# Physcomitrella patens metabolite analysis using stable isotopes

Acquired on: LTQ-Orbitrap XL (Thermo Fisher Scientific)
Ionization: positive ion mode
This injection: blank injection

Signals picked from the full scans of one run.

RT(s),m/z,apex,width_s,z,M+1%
801,437.175,4.1e3,60,-,-
801,176.922,3.9e3,47,-,-
801,182.980,3.5e3,70,-,-
801,328.075,3.3e3,57,-,-
803,200.972,1.2e4,84,-,-
803,365.152,4.1e3,70,-,-
803,218.981,4.1e3,120,-,-
806,232.022,6.2e3,339,-,-
806,198.519,4.5e3,63,-,-
809,234.977,1.5e4,277,-,-
809,328.093,1.2e4,52,-,-
809,391.151,9.1e3,78,-,-
809,311.030,7.5e3,83,-,-
809,420.123,5.6e3,18,-,-
809,251.986,5.5e3,196,-,-
809,374.099,4.7e3,24,-,-
809,375.065,4.3e3,18,-,-
809,347.965,3.6e3,178,-,-
809,201.976,3.4e3,449,-,-
809,236.975,3.3e3,24,-,-
811,262.172,3.5e3,55,-,-
811,283.017,3.5e3,52,-,-
814,110.522,4.7e3,37,-,-
814,328.915,4.4e3,264,-,-
816,194.118,8.0e3,31,-,-
816,188.141,3.7e3,34,-,-
819,306.939,5.0e3,232,-,-
824,154.119,8.2e3,60,-,-
824,235.026,5.7e3,13,-,-
824,117.091,4.4e3,18,-,-
824,177.058,3.4e3,50,-,-
827,251.050,5.2e3,154,-,-
827,232.976,4.6e3,18,-,-
830,464.374,7.8e3,204,1,35
830,300.087,3.6e3,99,-,-
832,190.995,4.0e3,39,-,-
835,110.522,4.3e3,16,-,-
837,217.957,7.8e3,253,-,-
848,232.976,6.3e3,16,-,-
848,182.982,5.9e3,36,-,-
848,198.520,4.7e3,16,-,-
848,141.957,3.4e3,29,-,-
850,186.981,4.3e3,193,-,-
850,163.152,3.6e3,23,-,-
856,188.141,1.4e4,13,-,-
856,375.275,6.1e3,13,-,-
856,232.985,5.1e3,65,-,-
856,190.995,3.4e3,21,-,-
866,427.378,1.5e4,1610,-,-
866,116.524,4.4e3,136,-,-
866,198.515,4.1e3,29,-,-
866,182.990,3.8e3,18,-,-
866,232.986,3.7e3,76,-,-
874,105.091,3.5e3,11,-,-
879,200.972,8.9e3,26,-,-
882,325.296,8.6e3,18,-,-
882,163.152,7.7e3,13,-,-
887,372.319,9.6e3,1084,-,-
887,182.981,3.3e3,37,-,-
890,121.086,1.2e4,13,-,-
890,110.522,5.5e3,29,-,-
890,190.995,3.7e3,26,-,-
892,195.149,9.4e3,13,-,-
892,198.510,4.1e3,34,-,-
892,578.199,3.4e3,44,-,-
898,578.091,3.8e3,29,-,-
911,393.291,4.8e3,201,-,-
913,112.018,7.5e3,139,-,-
913,166.086,6.8e3,29,-,-
913,217.105,5.8e3,10,-,-
913,578.152,4.5e3,37,-,-
913,832.241,4.3e3,99,-,-
913,578.111,3.3e3,10,-,-
921,171.102,4.5e3,117,-,-
926,389.291,9.1e3,26,-,-
926,198.507,4.8e3,39,-,-
926,428.382,4.7e3,282,-,-
926,224.012,3.9e3,263,-,-
926,232.976,3.6e3,34,-,-
929,115.017,9.7e3,290,-,-
929,254.160,8.5e3,29,-,-
929,209.102,4.2e3,23,-,-
929,161.469,3.4e3,36,-,-
931,112.018,5.6e3,10,-,-
931,578.295,3.8e3,26,-,-
937,110.522,9.0e3,39,-,-
937,147.047,8.4e3,52,-,-
944,389.291,9.5e3,16,1,28
944,578.135,3.6e3,16,-,-
947,191.962,7.2e3,88,-,-
950,302.196,5.1e3,13,-,-
952,200.972,9.3e3,57,-,-
952,112.018,7.1e3,29,-,-
957,578.080,3.5e3,39,-,-
960,577.979,3.7e3,8,-,-
963,198.502,5.3e3,44,-,-
963,152.477,3.4e3,73,-,-
965,110.522,4.9e3,13,-,-
968,182.981,3.3e3,52,-,-
973,112.018,8.7e3,10,-,-
973,110.522,5.5e3,21,-,-
978,578.213,4.1e3,18,-,-
978,232.998,3.5e3,34,-,-
986,112.018,8.0e3,60,-,-
994,224.149,4.1e3,26,-,-
996,344.228,4.0e3,21,-,-
999,182.139,5.0e3,13,-,-
999,578.002,3.5e3,65,-,-
1002,165.112,1.3e4,13,-,-
1004,270.155,4.9e3,21,-,-
1007,110.522,6.5e3,34,-,-
1009,253.128,4.0e3,18,-,-
1012,198.495,4.3e3,37,-,-
1020,334.295,4.2e3,170,-,-
1023,473.440,4.7e3,172,-,-
1025,376.379,5.1e3,185,-,-
1028,295.267,3.9e3,91,-,-
1028,438.349,3.4e3,161,-,-
1030,312.165,9.5e3,13,-,-
1030,216.207,6.1e3,185,-,-
1030,198.490,4.7e3,10,-,-
1041,195.993,1.2e4,13,-,-
1044,261.145,1.1e4,23,-,-
1044,110.522,5.5e3,34,-,-
1057,472.436,1.4e4,221,-,-
1057,184.961,1.0e4,313,-,-
1057,242.035,5.4e3,154,-,-
1057,236.939,4.4e3,26,-,-
1059,296.243,8.5e3,151,-,-
1059,198.487,5.3e3,26,-,-
1059,259.050,5.0e3,533,-,-
1059,322.238,3.5e3,156,-,-
1059,578.107,3.5e3,47,-,-
1062,235.026,7.4e3,13,-,-
1062,110.522,5.6e3,13,-,-
1062,234.018,4.4e3,18,-,-
1062,141.953,3.3e3,36,-,-
1064,117.091,1.3e4,13,-,-
1064,115.527,6.8e3,13,-,-
1067,316.212,1.5e4,23,1,17
1069,262.172,1.2e4,99,-,-
1072,112.018,7.1e3,21,-,-
1072,156.966,5.7e3,143,-,-
1072,297.154,4.6e3,13,-,-
1072,182.981,3.5e3,42,-,-
1075,314.181,8.7e3,16,-,-
1077,272.233,1.4e4,29,-,-
1077,227.175,1.3e4,29,1,13
1077,578.018,3.9e3,16,-,-
1088,254.196,1.0e4,13,-,-
1088,226.165,4.2e3,10,-,-
1090,209.138,1.1e4,13,-,-
1090,190.993,5.0e3,283,-,-
1093,195.993,1.4e4,68,-,-
1096,110.522,6.9e3,31,-,-
1096,238.165,5.2e3,13,-,-
1096,198.484,4.6e3,24,-,-
1096,404.249,4.3e3,18,-,-
1098,182.988,4.3e3,31,-,-
1101,130.522,3.4e3,24,-,-
1109,141.952,3.6e3,76,-,-
1114,187.957,4.1e3,237,-,-
1116,171.102,3.9e3,50,-,-
1116,578.032,3.7e3,55,-,-
1122,195.091,3.7e3,24,-,-
1124,386.239,1.2e4,13,-,-
1124,152.017,4.4e3,78,-,-
1124,264.132,3.7e3,55,-,-
1127,206.657,1.1e4,21,-,-
1127,412.307,8.1e3,16,-,-
1127,341.181,5.4e3,13,-,-
1130,128.951,4.0e3,91,-,-
1137,448.275,4.4e3,18,-,-
1140,195.993,1.3e4,26,-,-
1140,184.003,5.1e3,1187,-,-
1140,317.215,3.5e3,18,-,-
1148,159.149,5.6e3,16,-,-
1150,316.212,1.5e4,21,-,-
1153,223.154,3.8e3,26,-,-
1156,270.191,5.8e3,10,-,-
1158,309.227,4.1e3,249,-,-
1161,115.112,8.2e3,16,-,-
1161,168.123,5.6e3,293,-,-
1163,122.964,1.6e4,736,-,-
1166,245.161,1.3e4,13,-,-
1166,195.085,4.6e3,10,-,-
1169,430.265,1.0e4,13,-,-
1169,385.207,3.9e3,13,-,-
1169,578.037,3.5e3,34,-,-
1171,160.133,5.1e3,10,-,-
1174,110.522,7.6e3,23,-,-
1174,492.302,6.1e3,13,-,-
1174,198.475,5.1e3,55,-,-
1174,578.162,3.4e3,29,-,-
1176,232.022,5.1e3,26,-,-
1179,324.069,5.9e3,26,-,-
1179,151.042,3.3e3,34,-,-
1182,279.004,9.5e3,21,-,-
1182,268.061,7.3e3,21,-,-
1182,178.028,6.7e3,39,-,-
